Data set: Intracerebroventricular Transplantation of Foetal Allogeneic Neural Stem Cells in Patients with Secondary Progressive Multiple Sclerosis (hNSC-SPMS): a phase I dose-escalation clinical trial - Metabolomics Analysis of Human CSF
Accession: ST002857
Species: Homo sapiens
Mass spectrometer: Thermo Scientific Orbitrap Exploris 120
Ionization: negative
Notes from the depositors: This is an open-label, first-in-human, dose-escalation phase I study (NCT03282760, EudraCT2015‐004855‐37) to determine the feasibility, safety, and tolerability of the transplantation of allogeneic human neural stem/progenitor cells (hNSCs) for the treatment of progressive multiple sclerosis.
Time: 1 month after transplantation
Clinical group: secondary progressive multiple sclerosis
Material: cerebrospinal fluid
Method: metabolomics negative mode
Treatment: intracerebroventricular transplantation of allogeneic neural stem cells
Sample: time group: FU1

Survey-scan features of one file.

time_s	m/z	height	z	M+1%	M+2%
167	317.0371	2.5e5	-	-	-
167	326.1879	2.4e5	-	-	-
167	549.1316	2.3e5	-	-	-
167	119.9470	2.1e5	-	-	-
167	126.9647	1.0e6	-	-	-
167	449.0975	5.0e5	-	-	-
167	565.1640	4.1e5	-	-	-
167	159.9393	3.8e5	-	-	-
167	446.0842	3.0e5	-	-	-
167	92.9280	2.4e5	-	-	-
168	525.1321	1.1e6	1	34	-
168	661.4900	7.7e5	-	-	-
168	583.5127	6.3e5	-	-	-
168	727.6096	4.8e5	-	-	-
168	445.2395	9.0e5	-	-	-
168	335.2205	5.4e5	-	-	-
168	589.3360	3.5e5	-	-	-
168	301.0234	3.3e5	-	-	-
168	444.2449	3.2e5	-	-	-
168	857.0934	2.6e5	1	80	-
168	441.2631	2.4e5	-	-	-
168	581.0503	1.8e5	-	-	-
168	248.5819	1.3e5	-	-	-
168	511.3586	9.0e5	-	-	-
168	587.3392	6.5e5	-	-	-
168	510.3652	5.4e5	-	-	-
168	896.2038	3.6e5	1	52	-
168	599.0606	3.2e5	-	-	-
168	65.0145	2.7e5	-	-	-
169	731.0662	6.1e5	1	68	-
169	803.1059	5.1e5	-	-	-
169	449.2575	4.7e5	-	-	-
169	677.5497	3.4e5	-	-	-
169	283.2643	3.3e5	-	-	-
169	227.2017	2.4e5	-	-	-
169	749.0768	2.2e5	-	-	-
169	636.1283	2.0e5	-	-	-
169	557.4790	1.9e5	-	-	-
169	333.1380	1.7e5	-	-	-
169	255.2329	1.1e6	1	23	-
